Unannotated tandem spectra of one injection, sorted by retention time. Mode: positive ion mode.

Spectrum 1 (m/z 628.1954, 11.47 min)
135.1164, 10
150.0477, 10
175.1487, 12
207.0340, 14
216.1399, 12
223.0641, 56
224.0617, 10
225.0435, 16
281.0504, 26
285.0091, 27
297.0799, 16
299.0663, 29
300.0681, 19
341.0220, 16
352.2057, 10
355.0704, 76
359.0302, 11
371.0655, 13
371.1043, 100
372.0817, 11
372.1036, 19
389.1003, 10
397.3822, 39
429.0883, 10
445.1215, 31
446.1153, 12
447.1129, 12
461.2033, 11
606.5337, 10
625.3240, 12
625.3790, 15
625.4681, 11
625.5552, 14
626.4425, 24
626.5092, 24
626.5717, 13

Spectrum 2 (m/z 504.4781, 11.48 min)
88.1103, 36
137.0587, 98
138.0630, 13
141.1009, 3
151.0750, 4
161.0959, 3
178.1005, 4
193.1231, 3
202.1261, 4
203.1020, 3
219.0993, 3
230.1564, 3
237.1166, 3
252.1470, 4
254.1525, 3
267.2775, 3
286.1827, 4
295.1488, 3
312.1817, 4
356.2318, 3
364.3265, 4
379.6633, 4
417.3762, 100
418.3779, 15
419.3835, 9
445.4032, 17
446.3971, 3
446.4378, 5
485.3958, 4
501.3895, 8
502.3337, 4
502.3767, 10
502.4635, 4
504.4764, 57

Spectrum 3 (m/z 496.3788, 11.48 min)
161.1229, 3
172.0822, 4
188.1027, 5
195.0919, 4
195.9418, 3
215.1267, 7
218.1516, 5
229.1142, 3
230.1499, 4
240.1274, 3
242.1499, 3
254.1456, 8
255.1604, 4
256.1638, 3
258.1272, 3
274.7588, 4
296.2047, 4
301.2415, 4
311.2206, 3
324.2372, 5
326.2225, 4
339.2569, 5
368.2188, 5
398.2596, 4
408.2827, 4
453.3192, 6
467.7612, 4
480.3401, 10
493.2837, 4
493.3217, 5
493.3591, 3
493.4163, 10
494.3338, 4
494.3635, 4
494.4178, 7
496.3792, 100

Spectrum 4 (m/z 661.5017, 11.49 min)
117.0945, 1
135.1187, 1
137.0629, 1
147.1163, 2
182.0767, 1
184.0782, 3
188.1130, 1
193.8006, 1
195.0634, 1
202.1362, 1
209.1349, 1
280.2355, 1
286.2022, 1
300.2638, 1
318.2205, 2
333.2519, 1
357.2672, 1
364.3353, 1
369.3089, 1
385.6604, 1
388.3275, 1
518.3227, 1
541.2006, 1
577.2662, 1
598.4578, 1
602.5077, 1
621.4062, 1
627.4979, 1
634.0634, 1
641.5225, 1
643.4965, 1
658.4741, 4
659.3867, 1
659.4155, 1
659.4841, 16
661.5013, 100

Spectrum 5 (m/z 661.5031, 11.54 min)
81.0700, 2
101.0662, 2
152.1269, 3
155.1569, 2
175.1496, 2
195.0653, 2
199.1377, 3
203.1399, 2
241.1294, 2
254.1036, 2
274.2221, 2
311.2318, 2
337.2451, 3
363.2063, 2
364.3063, 2
380.4293, 2
389.3249, 2
414.2516, 2
441.2590, 2
446.2664, 2
468.3680, 2
469.3510, 2
484.0725, 2
520.5126, 2
524.5043, 2
603.3690, 2
614.4755, 3
616.6159, 2
641.5246, 2
658.4767, 5
658.5202, 3
658.5686, 2
659.4023, 3
659.4875, 9
659.9308, 2
661.5048, 100

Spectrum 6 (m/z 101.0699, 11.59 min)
88.9997, 15
91.5034, 22
98.0104, 9
101.0711, 100

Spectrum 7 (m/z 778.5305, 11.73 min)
124.9989, 8
126.0240, 51
147.1162, 14
159.1178, 15
184.0736, 77
185.0731, 8
186.0759, 9
209.0331, 8
253.1979, 8
315.1833, 7
319.2484, 19
337.2504, 21
338.2320, 11
355.2682, 12
381.1889, 8
450.2664, 8
462.2662, 36
463.2745, 12
480.2781, 100
481.2801, 40
482.2754, 10
483.2473, 9
498.2906, 21
508.5151, 16
509.5015, 8
589.5184, 9
601.6233, 8
745.3467, 8
774.5425, 9
775.4590, 10
775.5036, 14
775.5381, 13
775.6187, 11
776.4523, 12
776.5308, 14
776.5723, 16

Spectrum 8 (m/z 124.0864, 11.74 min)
96.9348, 2
115.9640, 4
116.9717, 2
124.0860, 100

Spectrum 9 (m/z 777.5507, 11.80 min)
126.0190, 4
157.1131, 4
184.0748, 26
185.0769, 3
185.1360, 2
231.1781, 2
235.0865, 3
240.2769, 2
257.1916, 2
279.2788, 2
286.0727, 3
319.2498, 2
337.2637, 4
338.2581, 3
343.1774, 3
349.2764, 3
355.2583, 2
365.2676, 13
367.2660, 2
391.2827, 13
392.2852, 3
435.2755, 22
436.2719, 7
450.2647, 3
462.2662, 4
480.2782, 15
481.2788, 5
482.2860, 2
498.2779, 3
508.4988, 3
528.4609, 2
774.5093, 4
774.6037, 3
774.6441, 4
775.5208, 4
777.5480, 100

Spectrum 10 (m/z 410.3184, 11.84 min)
81.0684, 5
83.0833, 5
109.0962, 4
117.0341, 3
121.1017, 4
147.0904, 5
150.0685, 8
151.0772, 54
152.0820, 12
163.0759, 5
175.1457, 7
178.0990, 4
178.1672, 4
189.0947, 14
189.1658, 7
190.0966, 6
191.1085, 19
191.1764, 6
192.1101, 5
205.1163, 5
206.1311, 8
217.1247, 7
217.1995, 5
218.1316, 6
229.1214, 4
232.1475, 3
233.0443, 3
262.2245, 5
286.2299, 4
327.2386, 5
328.2515, 4
390.3402, 5
390.7932, 3
408.2238, 4
408.2717, 4
410.3206, 100

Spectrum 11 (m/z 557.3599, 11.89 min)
109.9669, 2
144.0858, 2
185.1312, 2
284.1056, 4
297.1136, 3
300.9715, 2
326.2840, 2
326.3118, 3
333.3284, 2
334.7078, 2
335.1246, 4
337.1418, 2
351.1530, 7
352.1693, 3
364.1627, 2
365.1740, 5
367.1789, 2
372.9401, 2
377.1731, 4
419.2203, 15
420.2269, 9
428.2735, 3
446.2994, 2
489.2986, 6
490.3084, 3
511.4294, 2
512.3937, 2
540.3900, 4
542.3658, 4
551.4121, 2
554.3278, 2
554.5168, 8
555.3986, 7
555.4636, 3
555.5135, 4
557.3615, 100

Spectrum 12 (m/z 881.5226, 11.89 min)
121.1020, 2
125.0945, 3
139.1190, 2
184.0722, 3
207.0980, 2
252.2734, 3
264.2697, 10
269.0294, 2
295.1110, 2
295.1578, 3
307.1492, 2
309.1694, 24
310.1786, 2
323.1811, 2
335.1331, 2
391.2014, 4
397.1863, 5
448.2342, 2
485.3679, 3
493.2805, 10
494.2920, 4
518.5004, 4
536.5053, 5
537.5036, 2
554.5247, 2
595.3480, 9
596.3538, 3
669.3422, 2
683.3651, 2
779.4647, 3
781.4482, 3
860.6043, 3
861.6221, 2
877.5864, 2
879.5109, 30
881.5244, 100

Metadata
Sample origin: Mus musculus
Instrument: maXis
Preparation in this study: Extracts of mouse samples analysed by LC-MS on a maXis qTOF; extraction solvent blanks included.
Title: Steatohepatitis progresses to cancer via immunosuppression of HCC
